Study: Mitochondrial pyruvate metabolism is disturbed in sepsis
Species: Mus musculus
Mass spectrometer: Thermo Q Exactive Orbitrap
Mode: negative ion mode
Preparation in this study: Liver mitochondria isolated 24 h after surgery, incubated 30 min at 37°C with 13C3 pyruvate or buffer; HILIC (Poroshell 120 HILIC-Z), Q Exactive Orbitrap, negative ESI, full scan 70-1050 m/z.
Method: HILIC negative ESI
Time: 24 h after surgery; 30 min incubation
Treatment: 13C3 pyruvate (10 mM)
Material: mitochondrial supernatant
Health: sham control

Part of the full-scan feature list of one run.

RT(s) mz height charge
531 255.821 5.6e5 -
531 136.892 5.5e5 -
531 129.869 5.4e5 -
531 257.818 4.7e5 -
531 192.958 4.3e5 -
531 153.869 3.8e5 -
531 188.882 3.2e5 -
531 164.838 3.1e5 -
532 92.928 8.3e5 -
532 167.834 7.8e5 -
532 124.894 5.0e5 -
532 296.180 4.6e5 -
532 197.022 3.9e5 -
532 330.131 3.6e5 -
532 298.141 1.4e6 -
532 321.230 1.0e6 -
532 292.094 5.4e5 -
533 211.929 8.6e6 1
533 116.972 2.6e6 -
533 212.928 9.0e5 -
533 234.084 8.4e5 -
533 310.105 6.7e5 -
533 94.925 6.6e5 -
533 292.933 4.6e5 -
533 224.069 3.6e5 -
533 196.111 3.4e5 -
533 323.227 3.2e5 -
533 163.840 2.7e6 -
533 293.931 1.8e6 -
533 194.095 1.6e6 1
533 130.957 1.3e6 -
533 210.090 1.1e6 -
533 118.969 9.0e5 -
533 160.999 6.9e5 -
533 295.928 5.9e5 -
533 125.892 5.1e5 -
533 132.954 4.2e5 -
534 215.032 4.5e5 -
534 294.110 4.1e5 -
534 195.934 4.1e5 -
534 119.947 3.2e5 -
536 72.993 1.5e6 -
536 346.294 6.9e5 -
537 188.129 4.7e5 -
537 335.077 4.6e5 -
537 219.978 1.0e6 -
538 213.908 5.2e5 -
539 232.118 3.9e5 -
539 205.963 8.6e5 -
539 122.907 4.6e5 -
539 132.030 3.7e5 -
539 240.121 3.1e5 -
540 345.274 7.7e5 -
540 338.141 7.5e5 -
541 139.080 3.1e6 -
541 171.027 2.8e6 1
541 204.965 1.0e6 -
541 92.034 7.0e5 -
541 201.038 5.2e5 -
541 215.053 4.5e5 -
541 169.051 4.1e5 -
541 338.199 3.0e5 -
542 199.022 7.6e5 -
542 138.074 3.5e5 -
542 185.012 3.1e5 -
542 318.978 4.5e5 -
543 206.960 3.9e5 -
543 174.002 3.3e5 -
543 90.028 5.2e5 -
543 233.994 4.8e5 -
543 263.968 4.4e5 -
544 229.069 3.8e5 -
544 128.035 3.4e6 -
544 199.028 5.0e5 -
546 100.040 5.3e5 -
553 300.126 2.6e6 -
555 185.043 5.5e6 -
555 146.046 1.7e6 -
555 147.020 1.1e6 -
555 78.959 9.8e5 -
555 156.001 7.5e5 -
555 147.030 5.8e5 -
556 401.129 9.9e5 -
556 156.998 5.0e5 -
556 264.108 3.0e5 -
557 96.970 6.0e6 -
557 123.009 4.3e5 -
557 112.004 3.6e5 -
557 146.966 3.1e5 -
557 199.058 7.3e5 -
560 256.118 5.5e5 -
561 146.966 3.3e5 -
562 94.981 3.9e6 -
562 164.072 4.3e5 -
562 223.019 2.9e6 -
562 305.022 8.0e5 -
562 86.061 7.1e5 -
562 234.871 6.2e5 -
563 159.894 1.0e6 -
563 274.129 8.2e5 -
563 238.869 6.6e5 -
565 149.024 3.8e5 -
565 117.056 6.2e6 -
565 156.895 9.6e5 -
565 152.072 3.9e5 -
565 173.045 3.9e5 -
565 146.966 3.8e5 -
566 130.944 9.0e6 -
567 174.113 1.8e6 1
567 240.870 9.5e5 -
567 178.973 9.4e5 -
567 143.021 4.3e5 -
567 242.872 4.3e5 -
567 118.059 3.4e5 -
568 302.232 1.9e6 -
568 157.012 1.1e6 -
568 110.025 5.1e5 -
568 198.905 4.6e5 -
568 236.991 3.8e5 -
569 303.235 3.3e5 -
570 105.019 7.3e5 -
570 237.871 6.5e5 -
573 169.051 4.8e5 -
573 146.966 4.5e5 -
573 114.934 2.1e6 -
573 201.904 5.0e5 -
574 145.062 1.3e6 -
574 173.104 3.6e5 -
574 111.009 1.1e6 -
574 139.038 1.0e6 -
574 183.027 7.7e5 -
574 137.024 5.9e5 -
574 154.996 5.4e5 -
574 127.015 3.8e5 -
575 117.929 4.7e6 -
575 162.893 1.5e6 -
575 160.893 1.0e6 -
575 204.904 7.7e5 -
575 100.004 6.8e5 -
575 123.028 3.8e5 -
575 171.020 3.4e5 -
575 220.898 3.3e5 -
576 118.927 1.1e6 -
576 136.040 9.1e5 -
576 169.062 9.0e5 -
576 169.017 9.0e5 -
576 198.077 5.2e5 -
576 202.903 5.0e5 -
576 236.870 4.3e5 -
576 139.040 3.4e5 -
576 173.093 3.1e5 -
576 108.996 8.9e5 -
579 167.032 3.9e5 -
581 200.903 3.2e5 -
582 75.009 8.6e6 1
582 119.035 6.1e6 1
582 122.025 5.8e6 -
582 113.024 2.4e6 -
582 99.009 1.9e6 -
582 130.051 5.7e5 -
582 147.030 5.2e5 -
582 109.029 4.4e5 -
582 92.975 4.4e5 -
582 186.046 3.5e5 -
583 125.024 5.2e5 -
584 130.944 1.0e7 -
584 201.957 4.0e5 -
584 180.066 3.2e5 -
586 158.893 5.8e5 -
587 324.176 3.8e5 -
587 185.006 5.0e5 -
587 349.196 3.4e5 -
587 269.087 3.4e5 -
587 206.906 3.2e5 -
588 171.030 1.2e6 -
588 144.967 5.5e5 -
588 143.991 2.0e6 -
588 162.020 8.9e5 -
588 267.045 5.6e5 -
588 154.947 4.4e5 -
588 232.978 4.1e5 -
588 239.871 4.0e5 -
588 184.007 3.8e5 -
588 203.904 3.4e5 -
589 251.014 7.3e5 -
589 213.038 1.4e6 -
589 258.134 4.7e5 -
590 169.012 5.4e6 -
590 171.986 1.5e6 -
591 130.944 1.0e7 -
592 161.894 6.1e5 -
592 136.991 3.3e5 -
592 197.006 1.5e6 -
592 182.996 4.7e5 -
593 230.175 4.3e5 -
595 172.958 2.2e6 -
595 186.150 3.4e5 -
595 164.895 6.6e5 -
595 390.230 3.9e5 -
598 353.160 3.1e5 -
598 155.002 1.1e7 -
599 147.030 5.5e5 -
601 164.002 4.2e5 -
602 282.019 4.1e5 -
603 188.017 8.5e5 -
603 214.032 3.3e5 -
603 200.016 6.6e6 1
603 216.048 2.3e6 -
603 254.024 1.0e6 -
603 186.001 4.7e5 -
603 149.974 3.9e5 -
603 348.980 3.6e5 -
604 147.977 1.1e6 -
604 170.043 6.5e5 -
604 232.030 5.6e5 -
604 313.023 5.3e5 -
604 173.909 3.4e5 -
604 202.032 3.1e5 -
605 377.227 7.0e5 -
605 147.030 5.1e5 -
605 267.975 5.5e5 -
605 325.187 3.8e5 -
606 158.006 4.5e5 -
606 349.231 8.0e5 1
607 265.980 1.7e6 -
607 266.978 1.1e6 -
607 285.029 1.1e6 -
607 248.007 5.4e5 -
609 186.006 2.3e6 -
609 87.010 3.9e5 -
610 89.016 8.1e6 -
610 352.206 9.1e5 1
610 205.959 5.0e5 -
610 147.030 4.6e5 -
611 365.154 7.3e5 -
611 432.269 5.6e5 -
611 432.134 5.3e5 -
611 263.034 4.0e5 -
612 89.016 8.5e6 -
613 203.031 3.2e5 -
613 189.944 3.5e5 -
614 297.982 8.4e5 -
614 381.240 7.6e5 -
614 327.989 7.3e5 -
614 298.980 4.4e5 -
614 379.233 3.4e5 -
614 163.004 3.2e5 -
614 89.016 9.3e6 -
614 270.081 4.4e5 -
615 296.984 1.1e6 -
615 219.000 7.9e5 -
615 203.023 3.3e5 -
615 203.022 3.2e5 -
615 316.033 2.7e6 -
615 122.045 1.7e6 -
615 328.987 8.5e5 -
615 364.241 6.3e5 -
615 279.118 3.6e5 -
616 380.237 5.6e6 -
617 199.055 6.7e5 -
617 134.895 3.4e5 -
618 89.016 1.0e7 -
618 108.029 4.1e6 -
618 235.908 3.8e5 -
618 252.071 3.2e5 -
618 265.139 1.2e6 -
619 249.144 5.8e5 -
620 428.238 4.0e5 -
621 209.977 6.0e5 -
621 181.045 1.3e6 -
621 146.966 1.3e6 -
621 144.027 4.5e5 -
622 202.023 2.7e6 -
622 187.996 7.7e5 -
622 204.967 3.9e5 -
622 347.143 3.8e5 -
626 349.159 5.1e5 -
627 174.996 4.7e6 -
627 138.067 3.2e5 -
628 254.024 8.9e5 -
628 147.030 4.9e5 -
628 421.235 4.2e5 -
630 200.017 5.9e6 -
630 170.043 5.9e5 -
630 90.021 4.7e5 -
630 174.908 3.4e5 -
631 214.032 3.8e5 -
632 155.002 7.2e6 -
633 141.019 3.7e5 -
635 282.019 3.2e5 -
638 96.970 3.5e6 -
638 317.975 5.2e5 -
638 155.035 3.7e5 -
639 171.030 6.5e5 -
639 201.025 1.6e6 1
639 271.939 3.8e5 -
640 240.870 6.6e5 -
641 174.019 4.6e5 -
641 156.991 5.3e5 -
641 116.972 4.9e5 -
643 237.871 4.6e5 -
643 130.944 1.1e7 1
643 127.001 2.2e6 -
643 146.966 1.0e6 -
643 185.007 3.4e5 -
644 155.002 9.7e6 -
644 117.056 7.1e6 -
644 210.090 6.6e5 -
644 147.030 5.0e5 -
645 240.124 3.9e5 -
645 199.028 3.1e5 -
645 118.059 4.3e5 -
645 171.027 4.1e5 -
646 161.914 1.5e6 -
646 213.038 1.3e6 -
646 234.871 4.1e5 -
646 178.973 3.8e5 -
646 316.977 3.2e5 -
646 345.274 3.1e5 -
648 223.019 1.7e6 -
648 238.869 4.5e5 -
648 117.056 7.4e6 -
648 169.012 6.2e6 -
648 185.043 3.6e6 -
648 234.134 2.0e6 -
648 142.020 1.4e6 -
648 86.061 7.5e5 -
649 139.038 8.0e5 -
649 199.058 6.2e5 -
650 157.012 4.9e5 -
650 124.984 4.3e5 -
650 143.021 3.2e5 -
650 119.035 4.8e6 -
650 194.095 9.1e5 -
650 147.030 4.6e5 -
650 144.967 3.6e5 -
650 196.092 3.1e5 -
651 155.002 1.0e7 -
651 197.006 2.3e6 -
651 171.986 2.1e6 -
651 143.991 2.0e6 -
651 146.966 1.3e6 -
651 251.014 6.9e5 -
651 182.996 5.6e5 -
651 176.909 5.2e5 -
651 167.032 4.1e5 -
651 170.015 3.5e5 -
651 199.022 3.4e5 -
652 205.071 1.4e6 -
652 169.050 4.3e5 -
652 171.020 3.0e5 -
653 401.129 6.0e5 -
654 305.022 3.2e5 -
656 154.996 3.9e5 -
657 155.035 4.3e5 -
658 262.129 3.7e5 -
658 232.118 3.7e5 -
660 146.966 9.3e5 -
661 155.002 9.9e6 -
662 147.030 5.0e5 -
662 158.893 4.1e5 -
662 146.966 9.9e5 -
664 418.225 4.2e5 -
664 240.123 3.5e5 -
665 170.910 3.2e5 -
665 155.002 9.7e6 -
665 100.934 7.7e6 -
666 147.030 4.5e5 -
667 155.035 4.5e5 -
667 186.150 4.1e5 -
667 240.123 3.4e5 -
669 390.230 1.2e6 -
670 155.002 9.7e6 -
670 158.893 3.7e5 -
672 164.072 3.8e5 -
673 116.927 6.9e5 -
673 246.134 4.4e5 -
675 155.002 9.9e6 -
675 147.030 4.7e5 -
675 146.966 4.7e5 -
675 158.893 4.0e5 -
676 194.082 3.8e5 -
676 75.009 6.2e6 -
678 156.999 3.5e5 -
680 155.035 5.6e5 -
680 240.124 4.1e5 -
681 100.934 8.2e6 -
681 122.025 4.9e6 -
681 119.025 4.5e5 -
682 156.001 5.4e5 -
683 88.004 6.3e5 -
683 147.030 4.6e5 -
685 240.048 3.1e5 -
686 188.093 2.3e6 1
687 155.035 5.2e5 -
688 154.051 3.4e5 -
689 155.002 1.0e7 -
689 147.030 4.7e5 -
689 158.046 1.1e6 -
689 167.091 3.1e5 -
